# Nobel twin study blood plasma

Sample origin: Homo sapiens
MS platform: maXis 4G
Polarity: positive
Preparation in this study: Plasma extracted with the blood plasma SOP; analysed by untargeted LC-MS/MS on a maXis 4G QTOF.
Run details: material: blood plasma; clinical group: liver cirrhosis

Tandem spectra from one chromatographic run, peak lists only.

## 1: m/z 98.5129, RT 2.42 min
strong (>30%): 87.0042 96.0052
medium (5-30%): 97.0062

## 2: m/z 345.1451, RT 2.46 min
strong (>30%): 345.1461
medium (5-30%): 245.1070 302.1681 284.1329 166.0529 304.1440 343.1367 303.0484 240.1247 343.1688 239.1203 213.1391 267.1145 162.0916 180.1035 213.1063 287.1125 315.0652 240.9834 270.0739
weak (<5%): 164.0661 322.8093 194.0997 173.0572 189.0439 172.1015 195.1113 257.1358

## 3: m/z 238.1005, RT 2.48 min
strong (>30%): 179.0120 211.9155 162.0267 173.1001 152.0303 217.0336 197.0079 184.1103 81.0740 102.9691 167.0665 134.9285 195.0739 224.9260 222.1246 106.0621 153.0547 194.1137 198.9897 166.0381
medium (5-30%): 195.1177

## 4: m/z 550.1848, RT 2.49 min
strong (>30%): 374.1510 356.1408 550.1832
medium (5-30%): 375.1559 243.0587 357.1464 215.0253 231.0598 230.0487 358.1465
weak (<5%): 115.9601 244.0590 498.4859 526.9904 229.0369 376.1573 507.5015 518.4998

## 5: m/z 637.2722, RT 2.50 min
strong (>30%): 605.2472 323.1463 606.2504
medium (5-30%): 283.1090 255.1122 130.0860 637.2745 287.1253 225.1219 587.2334 240.0869 324.1447 256.1160 147.1136 288.1157
weak (<5%): 607.2515 131.0946 229.1094 227.1166 266.0851 284.1077 189.1216 242.1014 267.0800 540.2750 158.0814 240.1317 318.1405

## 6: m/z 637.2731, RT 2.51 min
strong (>30%): 605.2454 323.1449 283.1089 606.2458
medium (5-30%): 130.0864 287.1286 255.1151 637.2679 305.1361 607.2516 284.1161 324.1490 589.2224 147.1142 226.1095 225.1246 128.0737 250.0510 588.2410 519.1062 320.1100 132.1185 283.0118 148.1177 182.0949 241.1039 206.0618 224.0655

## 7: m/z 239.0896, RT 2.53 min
strong (>30%): 239.0898
medium (5-30%): 120.0793 143.0895 98.9759 99.0803 105.0375
weak (<5%): 179.0735 221.1396 182.9867 190.0329 221.1177 154.9836 144.0783 222.1111 192.0996 194.9264

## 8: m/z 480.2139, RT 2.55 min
strong (>30%): 480.2165 303.0549 194.0842
medium (5-30%): 181.0604 459.1365 204.0759 375.1885 191.0041 285.1298 141.0174 463.1855 203.0713 237.1026 225.0499 85.0298 282.0730 394.2064 303.1504 199.0245 335.0502 162.0504 314.1451 424.2024 464.1534 137.0571 212.1005 299.1965 321.2509

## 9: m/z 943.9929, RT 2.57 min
strong (>30%): 943.9882
medium (5-30%): 598.4783 375.0468 411.4234 852.1299 922.0077 311.1241 718.1004 184.9841 288.9537 166.8049 847.2065 722.5339 526.0728 660.0281 768.0085 884.0211 325.0102 756.7115 691.5508 155.8309 735.1084 388.0083 712.7135 892.8178 198.1355 248.9984 728.5504

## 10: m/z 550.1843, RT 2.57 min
strong (>30%): 550.1853 356.1435 526.9917 374.1554 548.2925 507.5028
medium (5-30%): 498.4901 230.0486 527.5099 507.9980 518.5107 375.1541 519.5399 545.9793 531.2610 357.1447 495.2488 536.9941 215.0173 281.1060 141.0204 332.6767 372.1364 115.9572 248.9897 201.1035 297.1963 150.1252

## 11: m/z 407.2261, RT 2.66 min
strong (>30%): 407.2284
medium (5-30%): 157.1010 346.1622 235.1507 243.1848 350.0542 198.0271 187.1466 99.0136 171.0372 179.1007 284.8289 312.1233 211.0564 348.0043 229.1560
weak (<5%): 219.0421 241.1649 292.0921 371.2084 97.0221 126.1018 152.0583 244.0840 283.0891 97.0652 151.0597 197.1301

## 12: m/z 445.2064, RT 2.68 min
strong (>30%): 299.1412
medium (5-30%): 147.0785 436.1878 227.1192 299.1023 300.1366 390.2139 443.2295 415.2292 345.1488 164.9207 226.1084 211.1226 160.0818 316.0826 272.0667 325.0663 271.0665 284.1136 175.0923 218.1398 175.1396 184.1007 269.0317 291.0150 325.0040
weak (<5%): 120.0839 378.0919

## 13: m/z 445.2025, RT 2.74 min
strong (>30%): 445.2068 436.7014 436.1954
medium (5-30%): 357.1872 325.6693 299.1416 437.1997 427.7011 396.1991 84.0811 269.1286 241.1350 227.1228 438.1985 387.6726 242.1041 422.2015 404.6880 204.9682 337.6642 423.1734 422.7220 169.0856 264.0945 146.1111 375.1593 418.1947 149.0471

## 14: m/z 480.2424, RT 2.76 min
strong (>30%): 359.2230
medium (5-30%): 360.2264 341.2105 480.2380 205.1241 323.2049
weak (<5%): 324.2086 169.1006 342.2124 227.1437 179.1069 145.0999 143.0859 305.1946 255.1144 199.1127 173.0957 147.0807 161.0961 181.1001 306.1972 304.1646 122.1047 189.1319

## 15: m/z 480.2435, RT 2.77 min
strong (>30%): 359.2230
medium (5-30%): 360.2266 341.2137 480.2434 299.1390 205.1205
weak (<5%): 361.2300 123.0555 121.1010 173.1017 199.1173 342.2145 145.1034 213.1280 285.1103 157.1034 323.2006 210.1380 162.1052 169.1009 440.0789 222.1357 132.1022 187.1110 360.8326 308.1493 267.1682 201.1252

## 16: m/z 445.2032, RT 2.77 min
strong (>30%): 445.2033 436.6963 436.1998 299.1405 413.1979
medium (5-30%): 428.1894 437.2023 81.0340 365.6770 84.0809 313.1573 239.1234 196.0982 227.1175 285.1240 396.1941 424.1740 256.1212 404.6846 172.1156 225.1093 405.7009 267.1131 230.1251 397.2043 281.1900 302.1284 393.0513

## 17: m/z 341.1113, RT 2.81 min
strong (>30%): 341.1100 323.1065
medium (5-30%): 279.1081 282.0970 325.1088 143.0933 213.0661 195.1015 182.0717 316.0443 339.1388 192.9644 179.1055 180.0985 324.1192 124.0378 121.1036 259.1248 176.9363 315.1349 84.9612 144.0646 299.1437 189.0786 226.1092 221.1196 223.0053 227.9983

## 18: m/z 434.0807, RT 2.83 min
strong (>30%): 434.0772 354.1221 416.0712
medium (5-30%): 239.0243 273.0886 417.0779 227.1256 244.0589 315.1247 189.1035 201.0753 283.1038 355.1306 418.1626 172.0473 314.1456 311.0427 384.1627 259.1512 200.0802 232.9389 253.0942 153.0665 209.0713 231.0533 234.0016 366.8214 418.0702

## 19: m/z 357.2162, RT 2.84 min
strong (>30%): 250.1547 357.2146
medium (5-30%): 355.1906 123.1190 216.1245 143.0955 202.1118 144.0674 196.0992 217.1279 296.1182
weak (<5%): 115.0394 180.9768 179.1109 320.0315 198.0733 312.9886 285.1903 270.1218 337.1734 115.0667 296.8416 185.1451 312.9249 323.1780 108.0710 251.1555 289.9979

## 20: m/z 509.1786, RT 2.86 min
strong (>30%): 81.0338
medium (5-30%): 255.1142 283.1099 241.0948 315.1323 478.1572 301.1226 477.1570 459.1427 460.1495
weak (<5%): 479.1630 211.0863 213.0947 415.0102 256.1163 284.1067 82.0373 240.0867 509.1763 210.0908 80.9880 351.1000 167.0737 254.0148 332.1405 236.1990 381.0382 197.0721

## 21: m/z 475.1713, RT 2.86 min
strong (>30%): 355.1938 475.1747
medium (5-30%): 356.1923 299.1447 81.0329 271.1437 177.0927 241.1371 233.1304 255.1114 224.1122 181.0764 454.1828 122.0953 233.0743 263.0945 283.1496 310.9810 156.0909 212.1397 344.0513 369.1492 443.1852 459.1421 186.0876 258.0517 283.1053 351.6672

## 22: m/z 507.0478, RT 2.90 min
strong (>30%): 81.0340
medium (5-30%): 255.1152 283.1091 459.1397 477.1494 241.0987 301.1183 271.1089 82.0364
weak (<5%): 315.1352 256.1188 331.1269 210.0902 313.1265 460.1461 238.0816 212.1036 254.1063 227.1171 284.1085 333.1408

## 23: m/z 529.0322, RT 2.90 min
strong (>30%): 529.0286 511.0152
medium (5-30%): 81.0350 513.1469 355.1303 513.0126 501.1551 478.2426 510.9706 319.9796 169.0759 300.2605 274.1469 402.8340 345.2718 207.9774 512.0066 251.0029 526.2312 293.1541 459.1513 119.0150 136.1169 137.0316 391.1776 489.1550 154.0892 226.1110

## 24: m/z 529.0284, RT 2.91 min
strong (>30%): 529.0320 513.0193 323.1059
medium (5-30%): 511.0220 81.0332 355.1204 450.1825 189.0582 519.0033 396.1656 524.2123 526.7970 217.0277 297.0209 463.9797 274.1477 513.1498 144.1122 87.0434 266.1002 283.1045 153.0598 378.6588 164.9639 312.9653 468.9880 499.1292 237.0247

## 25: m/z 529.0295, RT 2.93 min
strong (>30%): 529.0296 507.5040 499.1408
medium (5-30%): 283.1043 323.1011 130.8820 274.1503 199.1145 507.9961 491.2108 410.1701 286.1689 271.1665 81.0355 473.0060 255.1135 257.9160 354.1130 370.0332 499.0004 123.0820 288.1093 438.1140 361.2588 189.0312 224.0052 519.4916 82.0374

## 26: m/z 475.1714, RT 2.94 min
strong (>30%): 475.1740 241.1355
medium (5-30%): 299.1424 285.0266 239.1204 255.1138 457.1579 212.0921 417.2441 161.1266 284.1048 281.1447 356.2155 387.1212 180.0980 226.1069 341.1130 198.1001 225.1041 293.1528 458.1318 211.0634 342.1065 81.0358 208.1258 212.1334 197.0876 207.1406

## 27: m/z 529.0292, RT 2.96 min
strong (>30%): 529.0331 499.1304
medium (5-30%): 81.0340 498.4951 507.4992 341.1090 513.1371 245.0779 323.0991 508.0033 413.2380 321.9271 478.5386 499.0580 507.0639 500.1374 291.0784 407.2649 477.1463 459.1433 305.0971
weak (<5%): 231.0437 265.1017 313.0893 367.1023 441.1227 460.1766 471.1753

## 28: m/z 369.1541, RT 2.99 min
strong (>30%): 369.1512 193.1192
medium (5-30%): 285.1687 367.1671 312.0455 258.1465 278.1014 228.1904 231.0757 283.0567 193.7722 313.1677 357.2151 225.1100 174.0574 367.2073 208.0376 251.1246 271.2087 362.6818 116.9873 332.8248 295.0799 330.0809 149.0485 254.1859 177.1128 182.0643

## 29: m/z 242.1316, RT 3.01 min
strong (>30%): 168.0572 242.1348 186.0657
medium (5-30%): 170.0463 207.1017 113.9673 199.0448 167.1526 169.0603 83.0849 224.1777 141.9566 185.9898 227.0857 163.9773 167.1068 123.0472 159.9691 169.2002 88.0469 171.0867 209.0758 186.0101 181.0715 183.0756 199.0876 219.0168 127.0418

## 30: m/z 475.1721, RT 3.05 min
strong (>30%): 475.1732 299.1372 241.1344 457.1575
medium (5-30%): 301.1526 357.2047 340.1033 255.1186 225.1040 283.1096 369.1494 393.0221 118.9214 243.1370 244.0545 245.1038 246.0539 211.1229 176.0708 303.7466 212.1340 376.1655 428.2383 282.1473 183.0917 224.1036 395.1454 196.1005

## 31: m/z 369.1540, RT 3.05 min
strong (>30%): 369.1572
medium (5-30%): 157.0930 247.1678 128.0690 275.2169 134.0596 339.1007 84.0791 367.1600 225.1779 292.1260 187.0836 199.0189 255.1203 129.0534 133.0317 245.1496 327.1197 131.0475 166.9730 236.9269 334.1112 123.0384 326.9898 243.0615 359.6607 119.0836 215.0463

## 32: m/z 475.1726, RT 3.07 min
strong (>30%): 475.1688 299.1390 457.1574
medium (5-30%): 255.1163 241.1337 283.1139 81.0317 271.1392 212.1046 284.1149 429.1707 286.1281 300.1293 226.1097 199.0895 239.1190 281.1289 459.1432 172.0785 361.0998 427.1449 272.1392 288.1409 356.1388 227.1167 197.1052 257.1273 310.9254

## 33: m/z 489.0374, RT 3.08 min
strong (>30%): 81.0339
medium (5-30%): 82.0352 170.0594 410.0440
weak (<5%): 182.0059 204.0224 232.0148 408.0566 255.1070 368.0652 409.9919 283.0994 424.0413 472.1591 182.1017 331.0149 250.0255 403.0357 133.8218 399.0888 428.2003 108.0894 314.0882 270.9303 417.1189 482.9955 387.1672 487.1949

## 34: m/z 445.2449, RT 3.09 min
strong (>30%): 299.1404
medium (5-30%): 147.1131 300.1393 225.0998 284.1188 197.1077
weak (<5%): 165.1268 271.1454 211.0824 310.3064 445.2500 218.0498 167.0813 169.0876 237.0838 239.1219 413.6754 194.0924 193.0868 289.1471 110.0657 254.1186 254.1723 196.0995 135.0697 149.0578 253.1400 331.1413

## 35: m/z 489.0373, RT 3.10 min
strong (>30%): 81.0338
medium (5-30%): 440.0348
weak (<5%): 424.0400 408.0446 82.0373 426.0398 250.0326 313.0125 183.9982 309.0894 410.0691 315.0033 293.1475 482.9876

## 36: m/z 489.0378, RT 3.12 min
strong (>30%): 81.0338
medium (5-30%): 82.0370 299.1409 232.0184
weak (<5%): 81.0088 408.0536 183.0211 215.1164 320.9689 255.1129 258.1224 345.0242 297.1265 332.1389 113.0199 269.1559 426.0383 226.1054 438.1071 486.2157 128.0619 242.1420 449.1192 470.2080 337.2592 200.0267 223.1032 300.1440

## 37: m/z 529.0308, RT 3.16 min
strong (>30%): 529.0284
medium (5-30%): 483.0183 352.9908 511.0198 81.0341 512.0339 346.1668 371.0124 92.8629 476.5257 516.5022 339.1883 408.1482 429.0500 135.9910 174.0903 322.0233 286.9486 307.1281 474.1053 127.0883 513.0020 527.0039 165.0959 155.8860 308.9336 321.0409 379.9931

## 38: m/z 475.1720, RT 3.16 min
strong (>30%): 175.1220 475.1718 299.1416 357.2040 241.1369 300.1428
medium (5-30%): 240.1229 225.0983 183.1524 458.1658 281.1249 255.1118 239.1259 197.1068 81.0362 285.1232 431.1954 176.1227 308.8649 295.1597 158.0941 240.0747 170.0066 464.7170 209.0688 286.0331 327.0439 211.0680

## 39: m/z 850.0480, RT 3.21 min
strong (>30%): 808.0026
medium (5-30%): 850.0421 808.9999 675.9829 245.9356 227.9242 391.9355
weak (<5%): 237.9417 175.9892 309.1694 693.9962 299.1371 431.7173 168.0537 247.9397 836.3809 628.3157 451.9592 232.9192 333.0568 572.5826 542.5787 299.9279 206.1996 320.9081 526.3509 636.1027 807.8281

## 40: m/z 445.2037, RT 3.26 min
strong (>30%): 445.2042 313.1556 436.2024
medium (5-30%): 299.1387 436.6988 427.6876 287.1406 314.1617 241.1373 437.1918 422.2066 211.0882 418.1852 300.1453 239.1201 405.1985 397.1812 227.1187 85.0851 197.1093 271.1105 281.1156 84.0822 387.6748 267.1202 240.1198 180.0986 160.0760

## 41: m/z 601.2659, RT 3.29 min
strong (>30%): 601.2626 255.1127 301.1194 285.1217
medium (5-30%): 299.1383 256.1181 225.1047 301.1521 227.1172 240.0923 283.1131 302.1555 267.1147 300.1443 187.0916 411.1545 241.0964 198.1101 303.1620 377.1212 297.1252 414.1519 212.0934 281.1247 393.1354 197.1107 191.1167 242.1410

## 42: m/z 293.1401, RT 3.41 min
strong (>30%): 293.1399 227.1187
medium (5-30%): 286.1313 285.1270 287.1389 211.1227 225.1035 211.0916 213.1011 279.1414 267.1157 240.1254 199.0891 239.1176 199.1234 270.1364 172.0796 253.1247 212.0952 183.0932 253.0975 241.1349 271.1056 209.1066
weak (<5%): 194.0949 228.1223 168.0826 197.1093

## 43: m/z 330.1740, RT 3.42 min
strong (>30%): 301.1200 255.1122 330.1768 227.1184
medium (5-30%): 188.0719 313.1577 231.1041 283.1129 315.1416 212.0963 241.1307 314.1239 314.1519 188.1097 134.0624 249.0898 241.0986 240.0880 291.1484 190.1262 203.0600 121.1059 171.0957 189.1389 213.0984 168.1534 170.0812 268.9816

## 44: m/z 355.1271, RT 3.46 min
strong (>30%): 323.1016 355.1251
medium (5-30%): 324.1032 279.1106 337.1114
weak (<5%): 297.1204 353.1739 201.0954 280.1189

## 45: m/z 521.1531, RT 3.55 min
strong (>30%): 507.5009 498.4978 521.1589 281.1323 518.2020
medium (5-30%): 240.1319 355.0977 223.1228 391.1564 238.1015 270.1349 169.0994 267.1207 228.9190 291.1744 329.1799 427.1573 81.0339 241.1315 282.1140 208.9206 291.0013 404.1573 209.0676 329.2090 330.1059 301.1555 350.9691

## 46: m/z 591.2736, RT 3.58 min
strong (>30%): 591.2693 341.2127
medium (5-30%): 187.1120 241.1385 211.0119 502.2221 257.1281 450.1734 251.0649 395.9794 475.1689 233.0582 297.1987 129.0662 534.0992 326.9042 418.0364 443.1703 563.0085
weak (<5%): 229.1359 342.2104 542.1887 126.0216 185.1346 188.1165 303.8611 223.1018 384.0869

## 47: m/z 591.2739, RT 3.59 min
strong (>30%): 591.2690 341.2068
medium (5-30%): 323.1998 301.1454 458.0626 344.1021 571.0320 570.5090 342.2212 391.9880 257.2234 262.1522 519.2798 212.9163 228.0893 266.2236 331.2313 378.2257 490.6577 584.6600 271.1046 440.9514 452.2400 163.0252 234.0447 554.2351 279.1089 415.2039

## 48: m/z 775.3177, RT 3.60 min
strong (>30%): 775.3218 693.9858 299.1397
medium (5-30%): 313.1524 240.1284 225.1025 740.2761 251.1180 520.2439 300.1403 314.1597 239.1180 267.1200 226.1039 315.1720 432.2111 739.3104 224.1087 296.1316 476.1821 266.1482 695.0004 759.3183 182.0978 334.1541 436.2065 659.8447 735.6733

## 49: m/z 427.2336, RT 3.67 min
strong (>30%): 281.1273 427.2342
medium (5-30%): 282.1351 255.1506 240.1267 300.1714 238.1110 226.1075 239.1170 299.1422 241.1256 237.0990 211.0932 263.1244 283.1288 128.0721 225.1063 248.0897 224.0993 253.1423 370.1552 194.0977 213.1024 121.0713 257.1380 266.1115
weak (<5%): 282.0910 321.0759

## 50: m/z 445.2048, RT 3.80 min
strong (>30%): 299.1398
medium (5-30%): 445.2040 300.1444 436.2021 436.7041 241.1370 227.1174 327.1732 225.1025 239.1192 254.1420 271.1464 240.1273 328.1735
weak (<5%): 396.1953 437.2052 229.1323 211.0862 84.0818 211.1235 224.0950 253.1324 422.7023 197.1049 141.0191 437.7070 212.1340 423.7079

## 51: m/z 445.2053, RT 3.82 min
strong (>30%): 299.1406 445.2082 300.1392
medium (5-30%): 436.6995 327.1692 84.0810 413.1988 436.1924 303.1319 266.1013 372.1462 287.1454 81.0325 180.1048 253.1360 301.1772 285.1236 125.0292 184.0762 225.1076 404.1855 227.1155 443.2243 331.1423 230.1502 442.1248 208.0746 322.0028
